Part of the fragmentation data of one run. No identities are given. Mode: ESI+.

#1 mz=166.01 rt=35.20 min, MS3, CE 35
119.949 100
148.910 9

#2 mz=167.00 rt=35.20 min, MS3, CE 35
120.076 13
121.075 100
149.993 10

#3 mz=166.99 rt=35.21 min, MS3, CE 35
120.028 18
121.056 100
149.984 9

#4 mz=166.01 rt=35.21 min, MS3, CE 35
119.942 100
148.993 9

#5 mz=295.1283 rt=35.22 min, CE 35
120.055 16
120.975 11
122.037 3
166.026 93
167.015 100
168.017 55
278.151 4
279.082 11
280.143 13

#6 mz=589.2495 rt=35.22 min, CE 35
186.202 13
233.019 10
277.096 5
280.302 3
295.318 100
296.040 53
297.133 77
330.232 4
392.404 5
428.508 7
429.235 4
502.529 3
505.072 4
572.690 5
577.541 17
578.257 5

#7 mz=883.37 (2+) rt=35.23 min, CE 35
589.425 33
658.007 16
740.720 17
758.804 26
762.114 16
804.859 16
845.588 20
850.596 40
865.497 20
905.063 15
938.847 20
951.355 51
953.132 53
989.915 21
1002.187 29
1013.755 29
1054.351 24
1061.000 100

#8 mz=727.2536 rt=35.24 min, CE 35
278.127 4
295.173 100
433.168 25
504.757 5
605.901 4
667.184 7
697.330 3
704.379 4
706.691 6

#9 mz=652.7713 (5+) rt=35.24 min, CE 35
701.795 6
707.555 7
730.302 19
740.872 5
753.633 9
757.634 16
758.243 100
762.552 82
774.374 14
786.619 11
787.253 5
807.613 7
845.319 12
846.004 6
883.330 25
977.402 6
1962.209 8
1976.306 6

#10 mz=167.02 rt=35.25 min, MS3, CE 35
120.094 17
121.018 100
148.993 3
149.837 10

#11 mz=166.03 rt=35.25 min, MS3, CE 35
120.024 100
148.936 9

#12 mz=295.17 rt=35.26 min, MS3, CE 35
120.042 6
166.058 100
232.244 3
278.250 6

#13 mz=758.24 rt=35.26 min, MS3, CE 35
336.152 15
337.354 33
354.187 29
382.024 26
467.206 31
484.891 39
495.856 23
593.430 14
610.439 21
696.319 34
707.983 100
708.702 26
728.786 39
734.603 29
735.292 15
740.894 45
743.983 38
745.150 23

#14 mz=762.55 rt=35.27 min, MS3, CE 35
354.335 25
358.375 21
382.133 48
593.143 34
603.210 24
701.565 36
704.070 85
706.211 36
707.478 60
708.364 34
726.470 22
728.812 100
729.430 29
730.071 32
743.089 37
747.097 28
749.089 55
753.436 91

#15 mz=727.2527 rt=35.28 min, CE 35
278.166 4
295.107 100
433.124 18

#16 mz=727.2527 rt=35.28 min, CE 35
295.194 100
433.153 16
513.393 4
637.733 5
638.346 5
682.934 3
698.919 3
700.319 6
716.065 3

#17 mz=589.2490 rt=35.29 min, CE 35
267.118 8
295.318 88
296.221 69
297.141 37
315.059 9
353.139 17
369.664 10
429.341 26
497.959 6
510.029 52
515.339 16
526.329 16
539.865 6
562.345 25
574.058 8
577.584 100
578.945 43
579.909 14

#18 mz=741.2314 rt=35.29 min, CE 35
294.981 29
571.903 22
660.041 7
683.941 11
710.453 71
711.115 27
716.092 82
716.968 14
717.706 9
723.843 29
728.747 100

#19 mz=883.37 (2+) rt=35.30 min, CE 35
706.125 72
792.428 85
817.752 55
840.097 86
842.273 77
846.459 100
865.642 57
866.336 82
899.325 58
904.848 58
936.610 69
993.818 75
1006.959 76
1016.117 57
1029.736 73
1043.561 53
1160.871 52
1171.850 65

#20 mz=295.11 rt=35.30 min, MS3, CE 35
120.039 10
166.068 100
278.143 8

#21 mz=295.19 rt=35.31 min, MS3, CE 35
119.979 14
166.089 100
278.197 4

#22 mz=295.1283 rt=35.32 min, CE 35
120.050 12
165.980 100
278.119 9

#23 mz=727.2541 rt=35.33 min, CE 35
278.209 4
295.089 100
433.060 23

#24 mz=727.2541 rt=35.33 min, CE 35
295.122 100
296.149 8
433.135 27
505.057 5
622.996 6
642.403 4
645.450 5
646.771 5
650.389 3
656.926 10
680.302 7
691.593 5
693.480 5
699.870 8
701.138 7
709.421 3
710.498 7
718.986 4

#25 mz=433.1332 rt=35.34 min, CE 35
126.918 100
144.817 9
162.830 13
270.975 11
288.917 25
306.926 23
397.012 5
415.333 7
426.495 4

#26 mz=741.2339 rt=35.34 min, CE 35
363.784 13
447.344 13
470.940 35
494.146 19
518.163 14
574.248 17
611.255 19
633.152 52
659.036 18
698.992 23
702.468 100
703.154 17
713.917 45
722.172 33
723.774 14
726.725 18
728.308 38
732.285 48

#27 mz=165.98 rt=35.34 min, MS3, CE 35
119.997 100
148.959 12

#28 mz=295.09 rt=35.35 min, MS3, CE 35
120.024 13
166.106 100
231.939 5
277.137 3
278.128 12

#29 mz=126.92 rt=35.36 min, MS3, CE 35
70.781 98
99.005 100

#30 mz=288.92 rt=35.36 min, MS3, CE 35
144.641 45
186.943 100
253.116 47

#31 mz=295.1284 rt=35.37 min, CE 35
120.061 13
165.997 100
278.146 9

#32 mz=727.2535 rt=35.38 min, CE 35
295.184 100
432.473 5
433.119 21
606.432 7
638.361 3
645.252 6
660.392 4
672.506 3
688.164 4
689.786 5
701.737 6
702.769 6
704.648 5
705.689 4
707.716 5
710.375 7
712.205 5

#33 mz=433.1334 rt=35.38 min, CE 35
126.898 100
144.905 11
162.863 14
270.952 17
288.976 27
306.885 21
397.205 5
415.253 5

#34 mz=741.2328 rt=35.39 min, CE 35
282.302 53
294.839 35
311.124 22
366.084 14
428.245 42
444.222 20
526.055 21
559.411 23
573.384 75
573.998 16
642.455 13
699.594 100
713.166 80
720.785 68
722.886 54
724.164 87
731.696 42
732.383 72

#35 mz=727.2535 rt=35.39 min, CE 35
295.062 96
296.278 66
605.365 35
607.538 55
612.481 47
637.859 38
673.112 43
674.961 44
687.005 41
695.803 53
701.220 45
703.233 91
703.973 66
710.620 66
711.419 78
714.937 74
717.151 100
720.191 32

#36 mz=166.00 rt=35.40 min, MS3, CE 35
119.954 100
148.874 13

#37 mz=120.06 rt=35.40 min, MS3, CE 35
92.968 100

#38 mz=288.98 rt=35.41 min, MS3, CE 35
108.875 91
127.116 32
144.934 100
187.280 30

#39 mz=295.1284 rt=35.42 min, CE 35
119.966 12
165.966 100
278.185 9

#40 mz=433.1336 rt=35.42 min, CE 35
126.961 100
144.855 13
270.954 15
288.868 24
307.017 19
397.166 5
415.111 7

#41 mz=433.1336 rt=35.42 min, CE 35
126.934 100
128.042 26
159.077 5
163.003 25
163.910 7
187.061 5
271.325 11
272.101 5
287.147 4
288.934 18
289.885 15
306.796 20
307.932 9
389.925 4
396.982 7
398.013 3
415.213 7
416.029 7

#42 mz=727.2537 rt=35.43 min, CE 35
295.220 28
296.065 36
444.276 23
640.064 81
650.559 38
672.080 46
679.834 26
684.365 29
689.095 25
692.109 41
695.885 56
700.034 64
702.366 55
703.177 28
704.038 37
716.481 91
719.139 100
720.078 27

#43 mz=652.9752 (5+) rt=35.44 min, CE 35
701.669 9
728.813 6
730.339 22
731.035 8
753.748 6
758.148 79
758.787 44
762.258 19
762.880 100
774.519 13
787.027 7
807.553 5
845.364 6
883.329 12
977.895 11
1872.513 7
1960.266 11
1986.603 7

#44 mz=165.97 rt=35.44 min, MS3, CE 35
119.944 100
148.907 11

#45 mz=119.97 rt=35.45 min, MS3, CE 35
90.687 100
92.973 45
103.272 68

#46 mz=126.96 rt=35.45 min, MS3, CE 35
99.045 96
109.003 100

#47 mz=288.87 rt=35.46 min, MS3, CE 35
127.133 59
187.084 100

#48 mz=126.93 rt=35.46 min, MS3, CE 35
99.160 100

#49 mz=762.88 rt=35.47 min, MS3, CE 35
283.689 15
337.084 16
354.412 22
382.105 30
383.233 19
485.469 13
496.683 30
557.187 23
683.685 13
697.193 14
704.340 100
706.616 36
708.152 17
710.549 24
729.248 48
729.933 36
735.576 31
740.951 41

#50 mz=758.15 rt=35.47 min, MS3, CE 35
336.139 35
355.063 41
382.035 31
383.035 40
593.215 52
608.713 23
658.546 34
668.939 28
696.573 32
701.683 43
703.841 82
707.877 100
709.708 31
710.541 24
724.176 21
728.643 24
731.141 45
741.468 81

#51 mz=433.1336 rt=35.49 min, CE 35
126.998 100
127.985 18
162.960 14
186.899 5
270.945 8
272.075 5
288.957 24
289.927 4
307.026 19
308.125 6
397.164 4
415.268 5
416.184 4

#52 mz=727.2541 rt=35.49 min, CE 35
295.265 27
297.326 30
515.420 26
544.691 32
553.842 47
580.355 44
605.862 48
652.344 37
654.055 50
676.562 59
677.745 100
682.515 30
685.688 60
690.329 33
699.499 51
703.740 29
707.149 82
711.377 26

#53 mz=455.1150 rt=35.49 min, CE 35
184.930 5
267.212 10
311.181 18
329.141 100
330.185 4
353.127 10
393.156 42
394.246 8
395.258 55
437.238 16

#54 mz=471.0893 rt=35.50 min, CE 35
161.021 8
174.092 5
223.219 5
231.148 6
252.259 9
263.838 20
345.078 9
349.267 8
351.091 20
369.021 100
384.923 23
409.142 8
410.987 69
411.945 12
421.915 25
430.873 30
434.291 5
453.216 53

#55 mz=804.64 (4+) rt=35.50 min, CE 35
763.327 17
771.819 18
789.390 19
793.454 16
847.599 23
941.432 44
986.090 25
986.791 19
1017.626 29
1018.469 26
1023.245 20
1024.081 54
1227.792 24
1946.130 100
1960.078 23
1968.098 21
1972.999 20
1993.732 16

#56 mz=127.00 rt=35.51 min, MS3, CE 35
98.940 40
109.070 100

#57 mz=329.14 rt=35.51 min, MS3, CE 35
84.664 5
184.999 47
227.206 16
249.041 3
267.192 100
269.048 16
311.215 77

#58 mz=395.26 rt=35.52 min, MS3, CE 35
124.934 22
269.100 84
311.236 100
312.221 10

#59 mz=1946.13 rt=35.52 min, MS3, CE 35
1742.992 3
1807.702 11
1863.440 15
1896.540 100
1898.135 38
1901.623 88
1903.364 10
1904.725 5
1916.666 4
1921.393 5
1926.620 6
1940.300 15
1942.545 59
1944.358 8

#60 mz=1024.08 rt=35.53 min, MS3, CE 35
505.248 11
506.502 3
591.662 5
607.231 3
636.278 5
801.688 12
864.446 4
865.532 3
933.004 5
936.918 25
949.345 10
957.516 13
975.425 11
980.052 25
980.778 9
986.397 14
1006.313 3
1012.132 100

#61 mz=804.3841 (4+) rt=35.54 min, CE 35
772.539 37
776.214 31
791.954 48
819.400 33
851.600 41
856.815 49
978.652 46
984.310 27
986.836 41
990.132 37
1012.572 31
1017.953 81
1018.738 30
1024.020 77
1227.909 31
1982.954 31
1985.745 100
1993.249 43

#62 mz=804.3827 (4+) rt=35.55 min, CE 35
648.408 37
767.826 63
772.264 38
789.339 42
819.098 50
856.511 40
935.344 37
941.153 42
943.749 35
984.379 79
986.144 54
1017.834 69
1023.698 100
1024.604 65
1030.150 38
1934.027 74
1938.092 34
1966.395 92

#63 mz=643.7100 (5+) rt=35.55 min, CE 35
614.627 41
631.841 46
635.150 53
706.362 47
734.051 32
738.323 91
739.074 56
742.737 62
743.731 33
758.192 38
762.299 62
767.908 37
768.732 47
772.165 47
809.588 51
813.196 36
819.003 100
819.707 68

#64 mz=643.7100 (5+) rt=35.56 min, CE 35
607.889 25
614.720 35
631.763 20
635.102 61
733.822 23
738.419 100
739.033 28
742.867 40
761.835 24
762.617 49
767.736 32
772.403 44
776.452 28
809.645 25
810.387 23
818.906 69
819.583 40
1958.387 47

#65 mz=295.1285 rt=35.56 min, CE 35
119.931 11
121.075 5
165.991 100
166.979 51
278.109 10
279.090 7

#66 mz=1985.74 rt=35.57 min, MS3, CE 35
1843.144 5
1848.822 12
1874.775 30
1898.755 15
1901.478 5
1910.926 33
1930.382 4
1931.961 9
1944.515 10
1958.699 11
1961.161 20
1963.528 25
1967.535 100
1972.247 16
1974.620 60
1975.965 14
1979.821 81
1985.757 58

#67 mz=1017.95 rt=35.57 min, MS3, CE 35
726.588 28
792.595 47
805.229 48
841.397 47
903.062 50
921.833 46
923.777 100
927.077 23
930.384 42
937.362 80
942.445 19
944.097 24
947.780 21
966.610 25
969.175 41
999.096 31
1000.954 35
1006.521 55

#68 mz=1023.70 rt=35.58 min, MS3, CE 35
304.254 28
360.408 13
376.127 15
386.403 20
410.168 18
634.601 27
762.169 100
850.868 13
895.217 22
946.574 16
947.677 14
954.359 14
970.569 99
971.725 29
980.365 71
986.743 89
1011.560 74
1012.641 43

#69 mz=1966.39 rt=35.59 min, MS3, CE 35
1786.402 4
1813.126 9
1856.385 8
1865.526 43
1881.132 4
1901.185 5
1902.624 24
1906.334 8
1911.885 6
1917.392 11
1921.458 10
1925.258 4
1936.305 93
1942.896 10
1944.378 9
1948.408 100
1951.087 5
1954.454 11

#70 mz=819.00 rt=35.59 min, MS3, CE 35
377.214 17
695.236 16
736.232 17
737.261 27
760.132 21
764.377 27
770.315 19
775.351 47
779.977 16
781.095 39
784.140 32
784.851 25
789.398 20
801.087 19
802.071 16
803.810 47
804.499 52
807.790 100

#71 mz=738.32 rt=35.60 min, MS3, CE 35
410.257 19
502.511 28
561.206 23
593.112 27
641.496 53
648.650 28
679.585 27
681.348 26
702.520 31
706.825 18
710.412 20
715.700 32
718.565 90
719.256 37
721.621 53
724.880 100
727.026 65
730.363 22

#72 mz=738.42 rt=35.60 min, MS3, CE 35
412.858 8
597.536 14
648.625 45
649.593 11
651.982 14
654.604 6
672.737 76
686.496 6
702.356 55
706.067 29
721.310 33
723.008 11
723.654 37
724.978 12
727.503 93
729.847 100

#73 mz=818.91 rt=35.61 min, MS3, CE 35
284.905 12
376.754 11
410.264 16
476.436 6
516.399 16
607.818 14
634.378 30
635.478 6
709.310 28
715.628 10
743.465 25
747.625 20
803.860 53
805.514 19
807.854 63
809.777 100
810.567 7
813.620 5

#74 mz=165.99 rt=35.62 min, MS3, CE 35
120.026 100
148.939 14

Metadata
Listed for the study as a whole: food metagenome, blank sample
Acquired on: LTQ-FT (Thermo Fisher Scientific)
This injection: organism: food metagenome; food: Tofu
Data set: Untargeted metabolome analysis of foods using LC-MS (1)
